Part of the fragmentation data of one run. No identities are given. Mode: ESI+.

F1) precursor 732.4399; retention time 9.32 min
- large [> 20 %]: 732.4399
- small [≤ 20 %]: 99.0738, 108.0798, 115.0686, 117.0841, 133.0803, 157.1169, 175.1233, 177.1007, 291.2039, 389.2176, 447.2485, 477.2771, 570.3332, 667.3770, 672.7388, 673.0820, 673.4047, 683.4068, 729.4128, 729.7474, 730.0880

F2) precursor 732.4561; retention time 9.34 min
- large [> 20 %]: 732.4576
- small [≤ 20 %]: 99.0784, 115.0741, 117.0875, 166.0826, 175.1257, 177.1077, 233.1649, 435.2403, 468.2849, 483.2869, 579.3608, 651.4125, 672.7649, 678.0958, 678.4226, 683.7574, 685.3947, 728.9758, 729.4316, 729.4824, 730.0977

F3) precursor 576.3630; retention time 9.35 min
- large [> 20 %]: 576.3617
- small [≤ 20 %]: 117.0864, 175.1292, 186.1211, 197.1078, 273.1616, 289.1440, 388.2291, 389.2386, 409.7529, 431.2436, 447.2773, 448.2777, 467.7970, 475.2869, 482.7966, 491.2584, 505.3181, 521.3094

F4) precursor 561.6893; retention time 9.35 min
- large [> 20 %]: 561.6870
- small [≤ 20 %]: 101.0920, 146.0913, 184.8829, 303.1696, 331.1938, 349.2044, 357.2206, 361.2045, 388.2174, 389.2367, 418.2347, 431.7623, 447.2787, 453.2744, 487.3105, 505.3178, 521.3172, 535.3281, 553.2898, 559.0046

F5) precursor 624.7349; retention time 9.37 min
- large [> 20 %]: 624.7324
- small [≤ 20 %]: 87.0406, 115.0733, 117.0882, 133.0812, 157.1177, 175.1285, 215.1417, 313.1966, 377.2060, 389.2411, 433.2659, 447.2809, 477.2859, 479.2777, 505.3339, 537.3119, 539.9910, 551.3245, 622.0159, 622.3812, 623.0166

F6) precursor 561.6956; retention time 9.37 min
- large [> 20 %]: 561.6948
- small [≤ 20 %]: 79.0597, 99.0806, 108.0820, 115.0729, 117.0901, 184.8867, 242.8417, 331.1979, 350.2088, 405.2321, 419.2519, 447.2746, 463.2786, 505.3248, 535.3264, 546.3699, 556.0121, 559.3723

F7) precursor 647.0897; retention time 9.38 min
- large [> 20 %]: 115.0731, 117.0881, 166.0880, 313.1904, 349.1763, 351.2144, 360.2050, 388.2320, 389.2373, 407.2189, 447.2779, 448.2835, 477.2988, 505.3177, 534.8315, 563.3588, 624.7369, 625.0649, 625.3979, 625.7399, 644.3968, 644.7349

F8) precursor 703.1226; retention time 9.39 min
- large [> 20 %]: 703.1216
- small [≤ 20 %]: 89.0575, 133.0838, 175.1298, 361.2147, 363.1962, 389.2281, 403.2334, 405.2413, 410.2505, 417.2592, 418.2481, 419.2548, 432.2704, 476.2886, 483.8099, 535.3348, 639.3903, 654.4151, 667.4185, 700.0994, 700.4334

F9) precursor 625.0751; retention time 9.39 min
- large [> 20 %]: 625.0734
- small [≤ 20 %]: 115.0728, 117.0897, 133.0848, 157.1207, 175.1325, 313.1972, 371.2334, 389.2474, 432.2630, 447.2877, 448.2933, 505.3224, 506.3348, 537.3159, 563.3706, 609.3766, 621.4059, 622.0183, 622.3964, 623.0241, 623.3754

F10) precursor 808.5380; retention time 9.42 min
- large [> 20 %]: 808.5395
- small [≤ 20 %]: 157.1188, 175.1295, 186.1222, 331.2040, 375.2287, 389.2462, 433.2690, 447.2822, 448.2817, 491.3072, 505.3281, 549.3520, 563.3666, 607.3933, 621.4091, 665.4391, 679.4503, 723.4786, 766.1567, 766.4951, 781.5139

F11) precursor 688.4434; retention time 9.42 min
- large [> 20 %]: 688.4434
- small [≤ 20 %]: 87.0431, 117.0881, 133.0835, 173.0938, 175.1291, 347.1964, 359.2129, 389.2409, 391.2200, 403.7499, 410.2450, 419.2554, 432.2600, 439.2670, 439.7668, 453.2830, 454.2792, 505.3135, 523.2937, 685.4229, 685.7551

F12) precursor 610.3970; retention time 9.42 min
- large [> 20 %]: 610.3947
- small [≤ 20 %]: 99.0765, 117.0898, 133.0859, 175.1301, 177.1099, 233.1697, 313.1942, 331.2030, 371.2351, 389.2413, 391.2249, 410.2528, 435.2469, 447.2838, 448.2948, 503.3132, 505.3255, 507.2994, 551.3333, 563.3669, 564.3675

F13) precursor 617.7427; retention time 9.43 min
- large [> 20 %]: 117.0878, 133.0829, 151.0812, 175.1281, 197.1080, 313.1944, 319.1637, 373.2133, 374.2169, 377.2070, 389.2423, 403.2446, 409.2590, 432.2630, 438.2790, 447.2874, 461.7798, 487.3166, 490.3056, 519.3289, 595.7133, 615.7332

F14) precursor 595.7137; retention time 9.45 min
- large [> 20 %]: 595.7112
- small [≤ 20 %]: 108.0807, 115.0724, 117.0868, 175.1261, 195.1200, 233.1664, 333.1789, 347.1855, 373.2191, 387.2209, 389.2371, 390.2353, 391.2247, 405.2309, 417.2538, 447.2768, 449.2586, 505.3152, 507.2966, 521.3081, 563.3596

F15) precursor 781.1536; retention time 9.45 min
- large [> 20 %]: 781.1528
- small [≤ 20 %]: 117.0876, 157.0965, 157.1159, 175.1274, 186.1182, 233.1665, 255.1464, 313.1883, 331.1983, 389.2371, 418.2430, 429.2686, 447.2770, 448.2790, 505.3177, 563.3585, 564.3578, 621.3999, 679.4382, 737.4751, 738.4811

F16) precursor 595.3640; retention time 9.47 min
- large [> 20 %]: 595.3633
- small [≤ 20 %]: 99.0735, 108.0778, 115.0674, 117.0833, 175.1218, 215.1430, 313.1816, 331.1910, 347.1847, 389.2292, 390.2349, 391.2054, 447.2637, 463.2623, 505.3034, 507.2841, 521.2957, 549.3394, 563.3425, 579.3401, 592.0910

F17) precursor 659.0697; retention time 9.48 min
- large [> 20 %]: 659.0673
- small [≤ 20 %]: 89.0530, 117.0843, 133.0784, 333.1723, 389.2244, 391.2050, 395.2260, 407.2052, 419.2338, 421.2211, 447.2653, 449.2453, 491.2841, 505.3049, 563.3458, 565.3178, 609.3481, 639.3640, 651.3909, 653.3691, 656.3848

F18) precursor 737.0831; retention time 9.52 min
- large [> 20 %]: 737.0836
- small [≤ 20 %]: 115.0634, 117.0794, 133.0741, 158.0749, 177.0949, 333.1539, 352.1780, 389.1975, 393.1701, 410.2167, 446.2405, 447.2326, 535.2946, 585.3170, 682.7111, 688.7230, 695.3892, 697.3713, 725.3954, 734.0591, 734.7300

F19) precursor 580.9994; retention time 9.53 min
- large [> 20 %]: 580.9990
- small [≤ 20 %]: 108.0778, 115.0639, 117.0810, 157.1026, 175.1160, 255.1280, 313.1682, 331.1765, 347.1677, 371.2053, 389.2164, 409.2278, 419.2230, 433.2427, 438.2406, 447.2504, 489.2910, 503.2662, 505.2831, 563.3259, 579.3025

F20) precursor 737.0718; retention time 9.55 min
- large [> 20 %]: 737.0727
- small [≤ 20 %]: 117.0783, 133.0721, 144.0603, 175.1136, 177.0913, 359.1791, 388.1994, 417.2219, 419.2138, 433.2131, 439.2145, 440.7249, 447.2378, 449.2212, 490.2545, 491.2487, 505.2714, 579.3108, 639.3213, 723.3981, 735.0408

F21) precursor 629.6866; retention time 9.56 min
- large [> 20 %]: 629.6838
- small [≤ 20 %]: 87.0336, 108.0739, 115.0622, 117.0787, 157.1047, 175.1140, 319.1365, 388.2006, 389.2056, 391.1860, 419.2129, 424.2254, 447.2422, 449.2205, 504.7740, 505.2756, 551.2753, 565.2915, 621.3469, 627.8329, 628.0856

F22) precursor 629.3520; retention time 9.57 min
- large [> 20 %]: 629.3499
- small [≤ 20 %]: 108.0730, 115.0637, 117.0775, 331.1694, 375.1970, 377.1725, 381.1927, 389.2070, 391.1896, 419.2145, 429.2346, 433.2294, 435.2062, 447.2405, 449.2254, 491.2685, 493.2451, 505.2794, 551.2809, 609.3203, 627.8365

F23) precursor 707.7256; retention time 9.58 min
- large [> 20 %]: 707.7253
- small [≤ 20 %]: 99.0692, 115.0626, 117.0763, 133.0733, 319.1362, 361.1786, 391.1858, 405.2025, 410.2085, 419.2168, 425.2178, 432.2218, 449.2218, 463.2274, 623.3259, 637.3506, 658.6972, 659.3698, 695.3776, 704.7024, 705.0380

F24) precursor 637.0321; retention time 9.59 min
- large [> 20 %]: 117.0793, 133.0706, 186.1010, 255.1284, 319.1370, 345.1672, 374.1881, 377.1719, 380.2011, 389.2084, 403.2029, 403.7043, 432.2186, 432.7216, 447.2424, 461.2390, 490.2598, 505.2800, 519.2772, 609.3181, 615.0085, 634.3428

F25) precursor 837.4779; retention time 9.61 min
- large [> 20 %]: 837.4794
- small [≤ 20 %]: 117.0776, 175.1183, 186.1025, 233.1457, 375.1905, 389.2104, 433.2305, 447.2460, 491.2633, 505.2776, 549.3010, 563.3112, 607.3326, 621.3461, 665.3686, 679.3769, 723.4035, 781.4377, 785.4289, 785.7583, 795.4631

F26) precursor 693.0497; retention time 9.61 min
- large [> 20 %]: 693.0480
- small [≤ 20 %]: 115.0627, 117.0771, 133.0709, 233.1484, 359.1822, 366.1855, 388.1988, 391.1846, 410.2052, 419.2113, 439.2252, 463.2361, 468.2373, 491.2528, 644.6902, 651.3525, 681.3644, 690.0342, 690.3850, 690.6876, 690.8901

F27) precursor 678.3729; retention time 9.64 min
- large [> 20 %]: 678.3732
- small [≤ 20 %]: 115.0618, 117.0776, 255.1284, 347.1642, 377.1689, 388.1936, 391.1866, 417.2148, 423.2084, 449.2214, 453.2320, 463.2317, 468.2489, 477.2445, 535.2830, 675.3588, 675.6028, 675.6794, 675.8570, 676.1083, 676.3538

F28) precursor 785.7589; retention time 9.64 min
- large [> 20 %]: 785.7597
- small [≤ 20 %]: 99.0689, 117.0762, 133.0697, 175.1132, 177.0915, 187.0875, 393.1591, 403.2015, 405.1961, 410.2051, 424.2177, 521.2612, 563.3065, 667.3682, 692.7199, 693.0342, 732.3899, 737.4067, 737.7347, 783.0664, 783.4227

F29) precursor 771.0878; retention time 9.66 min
- large [> 20 %]: 771.0875
- small [≤ 20 %]: 133.0715, 233.1514, 338.1613, 403.2074, 411.2001, 447.2341, 449.2149, 475.2488, 481.2043, 490.2570, 512.2665, 527.2816, 678.3713, 681.3585, 717.3862, 722.0590, 722.3877, 722.7241, 723.3874, 724.3779, 769.4100

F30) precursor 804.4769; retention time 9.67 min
- large [> 20 %]: 99.0690, 115.0617, 117.0773, 157.1027, 175.1125, 186.1039, 233.1478, 331.1725, 389.2047, 390.2094, 447.2417, 448.2448, 505.2751, 563.3118, 564.3173, 621.3470, 622.3505, 679.3818, 737.4171, 756.7461, 795.4517, 800.7694

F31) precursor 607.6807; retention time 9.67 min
- large [> 20 %]: 115.0632, 117.0771, 233.1460, 313.1617, 331.1723, 347.1673, 380.2018, 389.2035, 405.2002, 417.2170, 446.2328, 446.7310, 447.2417, 463.2383, 467.7535, 475.2500, 503.2606, 504.2724, 505.2744, 521.2675, 605.8228, 606.0788

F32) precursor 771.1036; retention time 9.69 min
- large [> 20 %]: 771.1050
- small [≤ 20 %]: 115.0657, 117.0804, 177.0940, 375.1982, 404.1974, 504.2826, 520.7759, 579.3160, 593.3123, 678.0485, 678.3870, 679.4040, 707.7471, 709.4016, 722.0756, 724.4174, 726.7448, 727.0839, 753.4267, 768.9345, 769.4209

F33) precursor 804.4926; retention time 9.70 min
- large [> 20 %]: 117.0800, 175.1168, 186.1070, 233.1525, 313.1723, 331.1772, 389.2156, 390.2210, 447.2522, 505.2872, 506.2936, 563.3239, 621.3620, 622.3617, 679.3939, 737.4301, 756.0974, 756.4293, 756.7622, 795.4672, 800.4465, 800.7861

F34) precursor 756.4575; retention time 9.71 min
- large [> 20 %]: 756.4576
- small [≤ 20 %]: 99.0762, 115.0700, 117.0855, 133.0784, 175.1259, 177.1028, 389.2133, 396.2187, 417.2390, 437.2171, 440.2396, 447.2610, 593.3611, 663.7386, 678.4192, 702.4088, 707.7551, 709.4363, 712.0816, 753.4406, 753.7771

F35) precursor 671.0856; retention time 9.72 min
- large [> 20 %]: 117.0835, 173.0880, 175.1220, 177.1019, 233.1637, 363.1775, 367.2004, 389.2267, 396.2151, 409.2424, 421.2173, 425.2393, 438.2592, 447.2672, 454.2547, 454.7565, 483.2777, 505.3052, 512.2947, 563.3428, 648.7266, 649.0651

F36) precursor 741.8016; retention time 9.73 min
- large [> 20 %]: 741.8021
- small [≤ 20 %]: 99.0774, 117.0870, 157.1145, 166.0843, 389.2240, 395.2335, 403.2267, 405.2287, 419.2454, 432.2532, 435.2381, 454.2634, 490.2938, 497.2991, 505.3125, 512.3120, 562.3462, 651.4086, 692.7676, 693.0988, 693.4412

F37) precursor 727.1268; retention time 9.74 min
- large [> 20 %]: 727.1263
- small [≤ 20 %]: 99.0766, 115.0706, 117.0872, 133.0817, 157.1154, 177.1057, 233.1667, 395.7387, 439.2621, 446.2682, 463.2669, 512.3073, 526.3192, 595.3459, 609.3591, 623.3779, 678.0966, 678.4313, 678.7629, 681.4203, 725.4441

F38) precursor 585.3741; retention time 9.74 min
- large [> 20 %]: 585.3727
- small [≤ 20 %]: 101.0929, 117.0876, 175.1274, 313.1839, 331.1986, 371.2333, 375.2180, 380.2253, 389.2380, 409.2484, 433.2620, 438.2655, 447.2744, 448.2809, 489.2988, 491.3039, 505.3151, 549.3447, 563.3578, 564.3643, 583.8668

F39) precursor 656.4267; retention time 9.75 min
- large [> 20 %]: 117.0876, 157.1172, 177.1058, 319.1630, 331.1984, 371.2255, 374.2135, 374.7155, 377.2019, 380.2324, 389.2381, 403.2348, 409.2549, 432.2545, 432.7551, 435.2422, 447.2772, 461.2771, 490.2954, 505.3154, 548.3347, 621.3973

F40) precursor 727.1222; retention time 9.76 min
- large [> 20 %]: 727.1227
- small [≤ 20 %]: 87.0410, 117.0867, 133.0798, 175.1249, 233.1664, 391.2111, 403.2281, 453.2640, 463.2658, 483.2855, 535.3235, 549.3406, 637.3878, 651.4022, 678.4235, 678.7569, 681.4138, 695.4293, 709.4399, 723.4438, 724.1038

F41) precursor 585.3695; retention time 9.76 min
- large [> 20 %]: 585.3683
- small [≤ 20 %]: 87.0394, 108.0808, 117.0850, 157.1142, 186.1180, 331.1969, 375.2227, 389.2356, 402.2405, 402.7505, 431.2574, 433.2607, 447.2766, 448.2752, 460.2781, 491.2986, 505.3145, 563.3549, 564.3475, 583.8602

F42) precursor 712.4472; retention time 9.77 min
- large [> 20 %]: 712.4467
- small [≤ 20 %]: 99.0780, 117.0857, 233.1672, 361.2066, 388.2247, 405.2253, 424.2515, 447.2727, 449.2546, 519.3112, 579.3403, 651.4074, 663.4134, 663.7483, 664.0792, 664.4182, 681.4158, 695.4279, 709.4399, 709.7568, 710.4462

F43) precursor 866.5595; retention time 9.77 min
- large [> 20 %]: 866.5609
- small [≤ 20 %]: 115.0742, 117.0858, 317.1797, 375.2235, 389.2353, 433.2577, 447.2767, 491.2957, 505.3075, 549.3372, 563.3523, 607.3796, 621.3922, 679.4313, 723.4534, 724.4601, 726.7838, 819.5013, 819.8397, 820.1766, 820.5150

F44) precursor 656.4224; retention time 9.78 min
- large [> 20 %]: 117.0863, 175.1252, 319.1612, 345.1953, 374.2125, 377.1988, 389.2348, 403.2325, 432.2539, 432.7508, 433.2533, 435.2397, 438.2723, 447.2736, 461.2726, 490.2888, 505.3122, 621.3933, 634.0638, 634.3975, 634.7280, 653.6445

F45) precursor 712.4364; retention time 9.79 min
- large [> 20 %]: 712.4364
- small [≤ 20 %]: 89.0526, 117.0844, 133.0767, 175.1234, 177.1033, 197.1046, 255.1418, 374.2055, 439.2514, 447.2589, 460.2693, 468.2718, 477.2728, 489.2845, 490.2857, 621.3802, 651.3962, 653.3664, 681.4032, 709.4290, 710.4426

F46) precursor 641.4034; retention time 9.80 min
- large [> 20 %]: 117.0841, 175.1222, 233.1615, 313.1825, 333.1688, 351.2026, 352.1945, 380.2232, 381.2141, 389.2273, 391.2086, 409.2464, 410.2342, 438.2598, 438.7608, 439.2561, 447.2666, 449.2469, 468.2716, 497.2908, 505.3028, 563.3443

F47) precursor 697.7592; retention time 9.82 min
- large [> 20 %]: 697.7593
- small [≤ 20 %]: 115.0681, 117.0833, 133.0793, 175.1233, 333.1646, 347.1832, 361.1958, 389.2269, 395.2235, 419.2372, 439.2536, 447.2658, 449.2491, 461.2598, 463.2595, 551.3108, 563.3429, 637.3739, 649.3966, 651.3914, 695.4193

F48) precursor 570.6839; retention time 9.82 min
- large [> 20 %]: 570.6837
- small [≤ 20 %]: 273.1498, 313.1789, 322.1834, 331.1907, 371.2147, 389.2309, 390.2327, 409.2411, 445.2533, 447.2636, 496.3002, 496.8040, 503.2921, 505.3029, 525.3268, 563.3398, 565.3449, 565.4436

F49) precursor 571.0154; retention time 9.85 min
- large [> 20 %]: 571.0150
- small [≤ 20 %]: 99.0765, 117.0837, 184.8774, 271.1317, 313.1839, 331.1869, 371.2152, 380.2207, 389.2250, 400.2260, 409.2487, 438.2629, 447.2623, 467.2663, 467.7839, 496.8048, 504.3018, 505.3029, 525.3214, 563.3404, 564.3472

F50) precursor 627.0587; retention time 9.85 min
- large [> 20 %]: 117.0826, 175.1208, 186.1120, 191.1161, 331.1890, 347.1852, 359.1971, 380.2213, 388.2184, 389.2264, 405.2217, 409.2404, 417.2373, 445.2482, 446.2570, 447.2637, 463.2571, 475.2771, 504.2932, 504.7962, 505.3010, 621.3734

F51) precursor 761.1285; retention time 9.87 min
- large [> 20 %]: 761.1290
- small [≤ 20 %]: 99.0750, 117.0840, 133.0776, 144.0669, 359.1977, 389.2296, 410.2272, 426.2433, 432.2444, 479.2512, 526.3087, 623.3577, 667.3829, 683.0785, 707.0832, 712.0986, 712.4332, 712.7700, 713.0955, 713.4390, 758.7653

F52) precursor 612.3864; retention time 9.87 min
- large [> 20 %]: 115.0671, 117.0855, 197.1037, 313.1799, 351.2031, 361.1994, 380.2228, 389.2270, 395.2278, 409.2427, 419.2376, 424.2447, 424.7491, 438.2617, 447.2684, 453.2644, 453.7708, 477.2738, 482.2845, 482.7879, 505.3027, 609.6106

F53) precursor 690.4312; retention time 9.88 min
- large [> 20 %]: 117.0828, 133.0786, 305.1402, 363.1784, 367.1987, 380.2221, 389.2285, 396.2165, 409.2427, 421.2135, 425.2363, 447.2652, 454.2548, 454.7595, 483.7763, 512.2916, 512.7986, 621.3804, 653.3681, 668.3993, 679.4183, 687.7416

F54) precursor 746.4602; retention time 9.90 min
- large [> 20 %]: 746.4610
- small [≤ 20 %]: 117.0859, 391.2085, 405.2237, 410.2354, 417.2430, 425.2425, 449.2478, 463.2608, 483.2818, 490.7856, 497.2867, 507.2882, 519.8076, 551.3090, 555.3262, 593.3536, 697.4244, 697.7638, 698.1023, 698.4273, 727.4376

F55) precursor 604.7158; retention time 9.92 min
- large [> 20 %]: 604.7150
- small [≤ 20 %]: 87.0408, 117.0862, 344.1990, 375.2180, 380.2260, 389.2348, 390.2372, 402.2516, 409.7540, 431.2606, 433.2588, 434.2646, 438.2667, 447.2722, 460.2794, 460.7877, 489.2962, 491.3019, 505.3153, 549.3395, 563.3490

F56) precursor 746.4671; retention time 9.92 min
- large [> 20 %]: 746.4671
- small [≤ 20 %]: 89.0561, 115.0710, 117.0859, 177.1054, 330.1915, 391.2144, 395.2355, 439.2600, 446.2699, 453.2760, 454.2644, 463.2730, 483.2819, 490.2872, 504.3064, 593.3627, 668.4111, 697.4337, 697.7673, 698.1076, 698.4351

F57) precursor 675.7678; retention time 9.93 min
- large [> 20 %]: 115.0699, 117.0863, 175.1256, 371.2245, 374.2143, 377.1978, 380.2278, 389.2359, 403.2318, 409.2456, 432.2525, 432.7538, 435.2378, 447.2756, 461.2700, 461.7729, 490.2910, 505.3167, 519.3098, 548.3286, 653.4058, 653.7432

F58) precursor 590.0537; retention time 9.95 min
- large [> 20 %]: 590.0516
- small [≤ 20 %]: 117.0883, 175.1321, 233.1691, 255.1514, 313.1932, 322.1936, 331.2038, 371.2312, 375.2238, 380.2361, 389.2443, 447.2811, 448.2864, 467.2953, 487.3142, 488.3187, 491.2986, 505.3237, 587.3738, 587.6155, 588.1221

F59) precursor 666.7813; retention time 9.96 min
- large [> 20 %]: 115.0730, 137.1010, 313.1941, 352.2080, 371.2328, 380.2369, 381.2272, 389.2422, 391.2217, 409.2576, 410.2477, 438.2718, 447.2826, 468.2855, 497.3107, 505.3225, 526.3281, 563.3631, 621.4042, 623.3813, 663.4219, 663.7607

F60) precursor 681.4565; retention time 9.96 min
- large [> 20 %]: 117.0885, 377.2073, 389.2416, 409.2590, 432.2633, 447.2822, 461.2797, 490.2996, 490.7999, 496.3109, 505.3259, 519.3194, 551.3259, 609.3657, 621.4030, 677.7641, 678.0991, 678.4303, 678.7672, 679.4437
- small [≤ 20 %]: 433.2668, 638.7447

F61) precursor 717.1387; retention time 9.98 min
- large [> 20 %]: 717.1379
- small [≤ 20 %]: 87.0419, 117.0891, 133.0834, 175.1323, 177.1104, 352.2082, 395.2444, 417.2530, 419.2519, 449.2705, 453.2799, 463.2855, 477.2981, 563.3651, 579.3627, 593.3748, 621.4127, 668.4393, 668.7746, 669.1074, 709.4626

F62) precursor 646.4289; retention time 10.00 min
- large [> 20 %]: 117.0874, 313.1899, 342.2118, 347.1957, 351.2137, 359.2148, 380.2354, 388.2339, 389.2411, 405.2362, 409.2550, 409.7578, 417.2498, 417.7561, 438.2776, 445.2662, 446.2734, 447.2802, 467.2996, 475.2928, 504.3155, 505.3210

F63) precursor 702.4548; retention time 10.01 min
- large [> 20 %]: 702.4542
- small [≤ 20 %]: 89.0581, 117.0888, 157.1177, 175.1269, 405.2383, 419.2506, 424.2583, 446.2751, 447.2827, 453.2752, 504.8138, 505.3142, 521.3152, 637.4002, 651.4184, 653.4164, 653.7524, 654.0879, 654.4190, 654.7566, 681.4235

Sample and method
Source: Mus musculus
Acquired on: maXis
Material: feces
Treatment: pHMO in drinking water
Method: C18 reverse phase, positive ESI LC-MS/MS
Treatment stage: Post-treatment
Time: day after treatment: d14
Tags: Metabolomics
Repository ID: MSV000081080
